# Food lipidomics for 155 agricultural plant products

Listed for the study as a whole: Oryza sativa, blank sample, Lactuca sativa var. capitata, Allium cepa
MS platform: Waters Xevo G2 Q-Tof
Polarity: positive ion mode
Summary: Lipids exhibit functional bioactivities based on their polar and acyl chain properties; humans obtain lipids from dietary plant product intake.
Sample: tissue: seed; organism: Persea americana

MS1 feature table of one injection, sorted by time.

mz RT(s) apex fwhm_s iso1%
762.5873 220 4.2e2 8 -
692.5610 221 7.9e2 2 -
779.5564 221 7.5e2 4 -
796.5557 221 5.3e2 6 -
767.6161 221 5.1e2 11 -
734.5198 221 4.7e2 3 -
706.5305 221 3.6e2 10 -
728.5164 221 9.9e2 19 -
307.2261 221 9.9e2 23 -
317.2464 221 7.9e2 17 -
614.5181 221 7.3e2 3 -
721.5295 221 6.3e2 10 -
279.1591 221 5.8e2 7 -
666.5306 221 5.3e2 10 -
183.1490 221 5.1e2 5 -
741.5742 221 4.8e2 9 -
339.2884 221 4.7e2 7 -
773.5622 221 3.9e2 7 -
379.2836 221 3.7e2 8 -
624.4808 221 3.4e2 3 -
309.2396 223 1.4e3 20 -
722.5633 223 9.0e2 9 -
337.2719 223 8.8e2 8 -
691.5201 223 8.6e2 8 -
617.4994 223 5.6e2 6 -
866.5762 223 4.6e2 10 -
750.5793 224 1.0e3 6 -
738.5577 224 7.4e2 8 -
568.4275 224 6.6e2 6 -
705.5538 224 6.3e2 10 -
746.5701 224 5.6e2 6 -
726.5461 224 4.7e2 8 -
707.5567 224 3.3e2 6 -
717.5837 226 7.6e2 17 -
267.2324 227 7.0e2 16 -
662.5403 227 3.5e2 15 -
740.5120 229 9.5e2 13 -
762.5758 229 4.4e2 15 -
190.9579 230 8.1e2 51 -
247.2043 230 5.4e2 19 -
694.5171 230 4.2e2 15 -
689.4962 230 3.6e2 10 -
774.5649 230 3.5e2 15 -
217.1972 230 3.4e2 8 -
301.2517 232 1.0e3 29 -
303.2693 232 7.9e2 15 -
920.6354 232 4.3e2 9 -
721.5634 233 5.3e2 19 -
810.5642 233 4.6e2 9 -
761.5818 233 4.2e2 11 -
627.4982 233 4.2e2 19 -
721.5458 235 6.7e2 12 -
275.2350 237 3.4e2 11 -
948.6512 239 1.2e3 18 -
718.5424 239 1.1e3 25 -
778.5540 239 9.4e2 20 -
722.5538 239 9.0e2 11 -
335.2580 239 8.8e2 22 -
317.2439 239 5.0e2 11 -
687.5291 239 4.9e2 18 -
783.6832 239 4.0e2 14 -
303.2643 241 6.3e2 23 -
783.0017 241 3.7e2 12 -
972.6645 243 1.6e3 9 -
566.3843 243 5.2e2 14 -
704.5162 243 4.3e2 10 -
690.5071 246 1.1e3 14 -
307.2237 249 1.5e3 8 -
809.5882 249 1.0e3 12 -
964.6636 249 8.4e2 6 -
311.2550 249 6.3e2 10 -
291.2296 249 6.1e2 31 -
325.2370 249 5.2e2 17 -
217.1958 249 4.0e2 16 -
296.2771 249 3.3e2 12 -
758.3794 251 1.0e3 10 -
635.5245 251 6.2e2 12 -
780.5315 253 9.7e2 17 -
338.2712 253 3.8e2 14 -
758.7946 255 7.2e2 15 -
750.5892 255 5.0e2 17 -
184.0704 255 4.8e2 32 -
724.5598 255 4.3e2 25 -
806.5692 257 1.7e3 12 -
1570.1823 257 1.1e3 7 74
303.2655 259 9.6e2 22 -
823.6098 259 8.7e2 9 -
740.5289 259 8.6e2 11 -
323.2927 259 7.8e2 21 -
291.2367 259 5.9e2 12 -
769.5572 261 1.7e3 11 -
768.5670 261 1.6e3 9 -
768.5332 261 1.1e3 13 -
307.2269 261 7.0e2 10 -
267.2315 261 6.9e2 45 -
789.6403 261 6.7e2 18 -
309.2447 261 6.4e2 9 -
113.0592 261 5.5e2 22 -
688.5594 261 5.1e2 11 -
170.1259 261 4.6e2 12 -
766.5768 261 3.9e2 25 -
149.9322 263 1.1e3 25 -
969.6378 263 9.5e2 11 -
705.5755 263 4.9e2 28 -
749.6031 263 3.6e2 23 -
706.5788 263 3.6e2 32 -
275.2473 265 8.2e2 15 -
735.5697 265 6.4e2 12 -
679.5282 265 5.4e2 6 -
245.2269 267 1.4e3 19 -
320.2663 267 9.8e2 21 -
734.5785 267 7.7e2 14 -
283.2422 267 6.1e2 18 -
183.1451 267 4.0e2 16 -
841.6344 269 1.5e3 7 -
1479.1254 269 1.1e3 5 -
819.5376 269 1.1e3 6 -
805.5667 269 7.3e2 8 -
219.2097 269 6.8e2 19 -
277.2516 269 5.4e2 17 -
1520.1726 271 1.7e3 7 75
826.6452 271 7.8e2 10 -
246.2273 271 7.1e2 12 -
1544.1728 271 5.3e2 6 -
840.6077 272 1.8e3 12 53
171.1514 272 7.0e2 28 -
167.0334 272 6.0e2 3 -
615.5080 273 7.0e2 6 -
171.1416 273 6.7e2 11 -
1547.2062 273 6.5e2 8 -
1573.2050 273 4.2e2 6 -
664.5856 274 4.3e2 6 -
646.5531 274 4.1e2 6 -
706.5605 274 3.9e2 14 -
726.5779 274 3.7e2 8 -
748.5854 275 7.3e2 11 36
169.1340 275 6.9e2 7 -
809.5878 275 5.9e2 8 -
842.6055 276 4.7e2 12 -
786.4468 276 4.2e2 7 -
1572.1857 276 3.4e2 8 -
582.5070 277 1.3e3 6 33
790.6348 277 9.0e2 13 -
634.5325 277 9.0e2 12 -
606.5107 277 8.9e2 8 -
746.5616 277 7.2e2 3 -
760.4380 277 6.6e2 7 -
582.5158 278 1.0e3 12 -
219.2114 278 7.7e2 16 -
190.9550 278 6.7e2 7 -
691.5890 278 5.0e2 6 -
716.5107 278 4.9e2 17 -
753.6003 278 4.4e2 4 -
734.5950 279 1.0e3 12 -
671.5149 279 3.6e2 6 -
653.5027 279 1.8e3 3 -
689.5766 279 1.7e3 7 -
718.5402 279 6.0e2 7 -
294.2498 279 5.0e2 16 -
691.5075 279 3.8e2 10 -
653.5276 281 1.3e3 8 -
799.6031 281 7.0e2 4 -
815.6182 281 6.8e2 17 -
691.6081 281 5.1e2 8 -
294.2421 281 4.9e2 9 -
719.6028 281 4.0e2 8 -
170.1286 282 7.0e2 13 -
183.1509 282 3.3e2 6 -
277.2533 283 1.2e3 9 -
734.6199 283 6.6e2 12 -
696.5278 283 3.9e2 8 -
621.5422 285 1.8e3 5 -
245.2273 285 1.8e3 10 -
301.2528 285 1.7e3 12 32
197.1536 285 1.2e3 10 -
219.2081 285 8.5e2 13 -
732.6013 285 8.3e2 7 -
757.6095 285 6.8e2 10 -
702.6100 285 5.8e2 15 -
752.6127 285 4.8e2 11 -
679.5536 285 4.1e2 8 -
679.5305 286 1.8e3 10 -
655.5270 286 1.3e3 8 50
303.2691 286 1.2e3 16 -
113.0620 286 1.0e3 11 -
990.7173 286 1.0e3 5 78
773.6023 286 7.1e2 14 -
247.2442 286 6.1e2 12 -
285.2549 286 5.9e2 12 -
828.6437 286 5.5e2 19 -
832.6655 286 4.6e2 7 -
780.5454 286 4.0e2 10 -
744.6118 286 4.0e2 5 -
732.5523 286 3.8e2 11 -
716.6029 287 1.2e3 8 -
591.4950 287 1.1e3 13 -
573.4918 287 4.8e2 19 -
720.6200 287 4.5e2 11 -
678.5666 287 4.2e2 10 -
648.5617 289 1.8e3 6 38
